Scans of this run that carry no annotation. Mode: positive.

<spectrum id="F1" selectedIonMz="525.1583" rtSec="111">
<masses>281.0707 362.0969 272.0651 191.0387 85.0290 200.0445 273.0727 127.0390 354.0996 145.0494 263.0600 353.0919 441.0898 321.0479 381.0697 444.1304 279.0392</masses>
<heights>1000 854 640 252 212 211 149 128 127 117 99 96 89 70 55 46 44</heights>
</spectrum>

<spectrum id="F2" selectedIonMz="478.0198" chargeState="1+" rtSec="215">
<masses>478.0211 351.9887 375.9867 402.0038 379.9814 460.0090 387.9882 357.9758 333.9754 137.0237 147.0441 347.9549 316.9746 355.8357</masses>
<heights>1000 730 617 351 175 162 150 102 96 93 88 82 79 72</heights>
</spectrum>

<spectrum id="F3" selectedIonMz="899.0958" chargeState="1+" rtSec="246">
<masses>574.9902 477.0116 439.0671 374.9807 410.9808 573.9842 451.0674 379.0305</masses>
<heights>1000 502 140 93 71 67 45 42</heights>
</spectrum>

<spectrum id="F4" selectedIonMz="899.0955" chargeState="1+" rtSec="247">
<masses>574.9899 477.0125 374.9800 410.9796 573.9868 333.6610 439.0711 670.4510 82.9271 184.0607 71.0743</masses>
<heights>1000 538 114 91 71 70 70 56 50 48 44</heights>
</spectrum>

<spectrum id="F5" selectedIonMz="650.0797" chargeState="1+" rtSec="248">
<masses>477.0112 234.9900 374.9791 276.9997 349.0202 609.0562 410.9815 386.9798 288.9999 346.9492 291.0168 446.9977 398.9801 440.9929 332.9692 349.9720 204.9787 216.9801 373.9730 350.9771 459.0024 385.9722 331.0105 301.0005 198.9687 246.9906 258.9903 277.0465</masses>
<heights>1000 606 422 356 284 273 250 231 219 215 209 172 154 126 122 108 107 101 98 96 93 87 82 79 74 68 67 62</heights>
</spectrum>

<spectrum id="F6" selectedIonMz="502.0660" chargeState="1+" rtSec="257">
<masses>377.0182 479.0497 407.0290 461.0380 389.0182 419.0301 395.0276 193.0493 335.0089 401.0181 359.0083 194.0527 347.0084 371.0093 333.6560 340.9978 353.0194 176.8891</masses>
<heights>1000 851 669 402 348 331 305 265 236 185 174 171 127 112 86 73 46 41</heights>
</spectrum>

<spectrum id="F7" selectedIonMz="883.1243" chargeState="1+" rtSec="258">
<masses>479.0503 377.0183 461.0394 407.0278 419.0280 395.0304 389.0181 335.0063 401.0178 763.0843 359.0083 502.0667</masses>
<heights>1000 512 479 309 228 163 161 154 150 111 80 50</heights>
</spectrum>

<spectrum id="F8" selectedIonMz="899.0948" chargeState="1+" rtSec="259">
<masses>574.9894 737.0393 477.0107 746.3909 573.9815 410.9813 374.9816 371.3850 69.9502 178.8762 129.9691</masses>
<heights>1000 188 179 107 103 88 69 49 48 46 43</heights>
</spectrum>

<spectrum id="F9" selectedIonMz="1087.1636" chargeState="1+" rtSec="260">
<masses>519.0226 616.9985 615.9918 452.9913 416.9896 374.9794 443.0063 665.0852 440.9897 779.0541 431.0052 234.9901 392.9890 746.4449</masses>
<heights>1000 407 185 119 103 89 83 77 72 63 63 53 50 43</heights>
</spectrum>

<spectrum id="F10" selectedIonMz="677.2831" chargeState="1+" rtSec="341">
<masses>319.1292 301.1184 337.1399 204.0660 259.1076</masses>
<heights>1000 545 149 89 42</heights>
</spectrum>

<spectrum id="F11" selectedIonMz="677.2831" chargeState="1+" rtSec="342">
<masses>319.1291 301.1186 337.1385 333.8527 204.0660 259.1089 309.1237 421.1539</masses>
<heights>1000 503 130 111 89 49 49 48</heights>
</spectrum>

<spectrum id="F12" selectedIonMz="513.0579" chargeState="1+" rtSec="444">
<masses>513.0574 135.0806 436.0181 229.0807 325.1803 173.0964 136.0836 228.0895 282.8571 257.7536</masses>
<heights>1000 184 110 68 16 12 10 9 9 8</heights>
</spectrum>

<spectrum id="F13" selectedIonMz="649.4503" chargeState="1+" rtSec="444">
<masses>223.1304 177.0886 253.1409 207.0991 193.1201 299.1826 269.1718 131.1070 283.1511</masses>
<heights>1000 875 694 469 366 93 84 59 48</heights>
</spectrum>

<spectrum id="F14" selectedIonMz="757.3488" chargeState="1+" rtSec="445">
<masses>184.0735 757.3482 185.0769 721.3707 333.8777 333.8434</masses>
<heights>1000 747 114 64 51 44</heights>
</spectrum>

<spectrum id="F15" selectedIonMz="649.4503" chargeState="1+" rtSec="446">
<masses>223.1305 177.0885 253.1411 207.0992 193.1200 299.1826 269.1722 283.1510 369.2238 59.0500 131.1070</masses>
<heights>1000 889 688 521 338 103 94 52 51 49 46</heights>
</spectrum>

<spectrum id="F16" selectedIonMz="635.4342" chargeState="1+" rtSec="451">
<masses>177.0885 223.1304 207.0992 253.1409 193.1199 179.1042 163.0728 239.1252 209.1147 131.1071 369.2244 255.1568 251.1258 325.1972 269.1719 293.1718 59.0499 285.1678</masses>
<heights>1000 906 427 350 340 308 236 169 101 76 59 55 47 47 45 44 42 42</heights>
</spectrum>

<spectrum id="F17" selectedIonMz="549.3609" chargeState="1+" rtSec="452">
<masses>177.0885 207.0991 253.1408 223.1304 163.0728 239.1251 269.1360 179.1042 209.1146 315.1775 193.1201 283.1514 369.2250 131.1070 59.0500</masses>
<heights>1000 924 680 460 352 257 172 116 116 109 109 101 57 48 42</heights>
</spectrum>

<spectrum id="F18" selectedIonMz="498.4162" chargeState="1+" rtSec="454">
<masses>171.0141 239.1131 475.4004 391.3060 153.0035 155.0191 223.1183 221.1024 194.0302</masses>
<heights>1000 384 362 235 202 197 169 74 47</heights>
</spectrum>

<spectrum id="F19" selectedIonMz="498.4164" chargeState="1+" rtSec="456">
<masses>171.0141 239.1130 475.4002 391.3059 155.0191 153.0035 223.1182 221.1026 194.0303</masses>
<heights>1000 348 315 191 185 158 145 65 47</heights>
</spectrum>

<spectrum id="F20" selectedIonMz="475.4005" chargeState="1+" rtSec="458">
<masses>171.0141 475.4011 239.1129 391.3064 223.1176 155.0193 153.0034 181.0865 123.1169 235.1324 191.1064 221.1027 139.1117 155.0706 69.0706 135.1172 121.1014 257.1479</masses>
<heights>1000 522 414 280 231 153 129 92 87 53 47 47 46 46 45 44 41 40</heights>
</spectrum>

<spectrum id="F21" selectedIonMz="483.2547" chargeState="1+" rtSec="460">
<masses>423.2329 483.2516 311.2580 427.1752 359.1103 393.2284 437.2798 421.2589 303.0488</masses>
<heights>1000 643 187 117 64 58 51 49 43</heights>
</spectrum>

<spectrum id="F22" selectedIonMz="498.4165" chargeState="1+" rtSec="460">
<masses>171.0141 239.1131 475.4002 391.3060 155.0192 153.0035 223.1182 221.1024 194.0303</masses>
<heights>1000 356 318 191 188 168 147 64 45</heights>
</spectrum>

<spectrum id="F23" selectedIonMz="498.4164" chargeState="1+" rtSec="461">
<masses>171.0141 239.1131 475.4002 391.3061 155.0192 153.0035 223.1182 221.1026 194.0301</masses>
<heights>1000 354 327 214 185 173 144 61 45</heights>
</spectrum>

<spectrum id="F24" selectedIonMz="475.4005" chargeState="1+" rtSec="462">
<masses>171.0142 475.4001 239.1096 391.3060 209.1147 153.0038 155.0192 177.0885 193.1200 285.1671 223.1164 223.1318 255.1561 221.1031 457.2571 191.1066 194.0301 327.2159 253.1402 179.1057 457.3914 118.0507 135.0807 295.1891</masses>
<heights>1000 568 347 240 205 167 165 160 124 118 104 100 86 79 68 62 62 55 54 51 50 49 49 42</heights>
</spectrum>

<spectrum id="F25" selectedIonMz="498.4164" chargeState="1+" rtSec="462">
<masses>171.0141 239.1130 475.4002 391.3060 155.0192 153.0035 223.1181 221.1024 194.0302</masses>
<heights>1000 348 333 219 184 166 151 70 43</heights>
</spectrum>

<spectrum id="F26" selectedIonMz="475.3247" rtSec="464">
<masses>165.0885 195.0991 241.1409 211.1303 171.0140 181.1198 131.1070</masses>
<heights>1000 744 334 217 92 76 41</heights>
</spectrum>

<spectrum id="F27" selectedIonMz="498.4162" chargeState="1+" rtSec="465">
<masses>171.0140 239.1130 475.4000 391.3059 155.0191 153.0034 223.1181 221.1023 194.0299</masses>
<heights>1000 363 312 200 175 157 136 61 48</heights>
</spectrum>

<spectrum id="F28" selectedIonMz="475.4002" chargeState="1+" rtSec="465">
<masses>171.0140 475.4003 239.1109 391.3053 165.0889 155.0192 209.1146 153.0034 195.0987 223.1150 177.0888 193.1195 221.1023 407.2989 135.0807 241.1403 194.0300 295.1892</masses>
<heights>1000 557 366 263 259 199 183 179 154 147 135 75 72 65 60 55 54 50</heights>
</spectrum>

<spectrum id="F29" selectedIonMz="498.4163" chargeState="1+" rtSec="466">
<masses>171.0140 239.1130 475.3999 391.3057 155.0191 153.0034 223.1181 221.1024 194.0302</masses>
<heights>1000 353 324 192 182 174 145 67 52</heights>
</spectrum>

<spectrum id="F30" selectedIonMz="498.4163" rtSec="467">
<masses>171.0141 475.4001 239.1131 391.3060 223.1182 155.0191 153.0035 221.1024 457.3888</masses>
<heights>1000 726 486 322 215 176 164 84 51</heights>
</spectrum>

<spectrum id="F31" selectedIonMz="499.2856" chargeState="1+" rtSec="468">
<masses>171.0141 476.4026 172.0139 239.1130 499.2851 240.1143 392.3082 153.0035 155.0192 223.1182 224.1192 391.3064 156.0188 194.0304 221.1025 154.0027 307.1547 222.1034</masses>
<heights>1000 440 383 285 247 214 209 174 158 113 84 70 62 55 54 50 49 46</heights>
</spectrum>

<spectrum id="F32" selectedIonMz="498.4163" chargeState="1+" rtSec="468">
<masses>171.0141 239.1130 475.4001 391.3060 155.0191 153.0035 223.1181 221.1024 194.0302</masses>
<heights>1000 363 310 212 199 178 144 68 49</heights>
</spectrum>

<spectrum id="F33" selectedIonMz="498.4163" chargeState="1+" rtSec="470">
<masses>171.0141 475.4001 239.1130 391.3059 155.0191 153.0035 223.1181 221.1023 194.0302</masses>
<heights>1000 363 353 217 182 167 152 60 45</heights>
</spectrum>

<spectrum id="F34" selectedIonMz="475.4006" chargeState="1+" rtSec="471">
<masses>171.0142 475.4002 239.1130 391.3067 177.0885 155.0192 153.0033 223.1158 135.0805 221.1032 373.1994 207.1001 457.2563 194.0300 155.0703 191.1070</masses>
<heights>1000 546 438 249 171 167 162 154 81 73 70 59 58 54 46 44</heights>
</spectrum>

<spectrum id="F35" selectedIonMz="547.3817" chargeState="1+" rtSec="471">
<masses>177.0885 207.0991 253.1410 295.1878 163.0728 281.1723 223.1303 193.1197 311.1827 357.2246 325.1982 399.2719</masses>
<heights>1000 392 323 283 254 226 148 114 111 100 86 49</heights>
</spectrum>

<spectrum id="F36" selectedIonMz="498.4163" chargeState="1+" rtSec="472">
<masses>171.0141 239.1131 475.4002 391.3060 155.0192 153.0035 223.1182 221.1023 194.0302</masses>
<heights>1000 351 330 194 173 164 144 66 52</heights>
</spectrum>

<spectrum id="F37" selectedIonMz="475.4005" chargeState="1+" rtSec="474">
<masses>171.0142 475.4003 239.1124 391.3051 153.0035 155.0191 177.0885 223.1160 207.0996 194.0307 457.3917 221.1025 95.0499 163.0730 253.1418</masses>
<heights>1000 487 406 288 184 175 174 159 141 63 50 49 44 43 43</heights>
</spectrum>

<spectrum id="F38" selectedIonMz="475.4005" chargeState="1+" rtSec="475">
<masses>171.0141 475.4004 239.1127 391.3069 177.0887 207.0990 153.0038 223.1178 155.0194 253.1418 221.1022 194.0303 251.1257 407.3034</masses>
<heights>1000 574 474 285 248 239 206 203 186 83 80 60 51 42</heights>
</spectrum>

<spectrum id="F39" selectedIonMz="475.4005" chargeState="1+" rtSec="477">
<masses>171.0141 475.4009 239.1130 391.3057 155.0193 223.1181 153.0032 407.3003 221.1022 194.0300 177.0882</masses>
<heights>1000 642 396 273 193 141 114 64 57 56 56</heights>
</spectrum>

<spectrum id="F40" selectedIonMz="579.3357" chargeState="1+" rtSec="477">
<masses>207.0991 177.0885 253.1408 283.1520 117.0550 385.1848 147.0653 449.2363 309.1307 223.1293 355.1728 329.1942 75.0448 327.1407 431.2257</masses>
<heights>1000 934 307 249 193 164 124 98 90 72 59 46 45 43 41</heights>
</spectrum>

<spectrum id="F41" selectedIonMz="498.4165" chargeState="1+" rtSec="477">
<masses>171.0141 239.1131 475.4002 391.3059 153.0035 155.0191 223.1181 221.1024 194.0303</masses>
<heights>1000 368 316 191 182 182 139 68 53</heights>
</spectrum>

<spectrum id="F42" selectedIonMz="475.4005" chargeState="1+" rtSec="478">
<masses>171.0142 475.4003 239.1133 391.3065 153.0036 223.1180 155.0191 221.1030 177.0877</masses>
<heights>1000 550 457 231 177 165 149 65 41</heights>
</spectrum>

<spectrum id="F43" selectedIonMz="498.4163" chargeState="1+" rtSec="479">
<masses>171.0141 239.1130 475.4001 391.3058 155.0191 153.0035 223.1182 221.1025 194.0302</masses>
<heights>1000 342 312 196 181 180 146 72 51</heights>
</spectrum>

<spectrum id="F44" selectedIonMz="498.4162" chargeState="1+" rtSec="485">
<masses>171.0141 239.1131 475.4003 155.0192 391.3061 153.0035 223.1182 221.1024 194.0302</masses>
<heights>1000 344 295 188 183 175 146 63 47</heights>
</spectrum>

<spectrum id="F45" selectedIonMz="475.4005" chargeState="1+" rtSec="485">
<masses>171.0140 475.4000 239.1121 391.3063 153.0034 155.0192 223.1176 209.1156 194.1153 163.0728 194.0306 221.1036</masses>
<heights>1000 528 388 227 188 186 157 122 108 90 63 62</heights>
</spectrum>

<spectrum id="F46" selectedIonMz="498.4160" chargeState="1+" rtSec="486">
<masses>171.0141 239.1131 475.4002 391.3060 155.0192 153.0035 223.1182 221.1026 194.0303</masses>
<heights>1000 348 306 196 182 175 138 64 53</heights>
</spectrum>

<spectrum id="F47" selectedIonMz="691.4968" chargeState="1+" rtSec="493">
<masses>177.0885 223.1303 193.1198 207.0992 253.1407 295.1877 269.1721 265.1778 131.1070</masses>
<heights>1000 782 642 278 201 170 82 56 45</heights>
</spectrum>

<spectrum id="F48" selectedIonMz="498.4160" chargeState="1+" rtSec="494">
<masses>171.0141 239.1130 475.4000 391.3059 155.0191 153.0035 223.1182 221.1025 194.0302</masses>
<heights>1000 358 331 194 177 169 151 70 49</heights>
</spectrum>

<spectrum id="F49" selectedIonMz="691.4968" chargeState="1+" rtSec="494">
<masses>177.0885 223.1304 193.1199 207.0992 295.1880 253.1407 269.1720 265.1770 239.1604 341.2296</masses>
<heights>1000 909 733 308 201 171 71 68 45 40</heights>
</spectrum>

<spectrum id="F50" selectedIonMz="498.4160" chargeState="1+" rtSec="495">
<masses>171.0141 239.1130 475.4001 391.3058 155.0191 153.0035 223.1181 221.1024 194.0301</masses>
<heights>1000 345 331 208 179 172 156 67 49</heights>
</spectrum>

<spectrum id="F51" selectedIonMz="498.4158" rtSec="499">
<masses>171.0141 475.4001 239.1131 391.3060 223.1182 153.0035 155.0192 221.1024 194.0302 457.3892 407.3002</masses>
<heights>1000 786 520 346 225 180 177 83 54 48 42</heights>
</spectrum>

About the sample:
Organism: Hypericum perforatum
MS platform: Orbitrap Fusion
This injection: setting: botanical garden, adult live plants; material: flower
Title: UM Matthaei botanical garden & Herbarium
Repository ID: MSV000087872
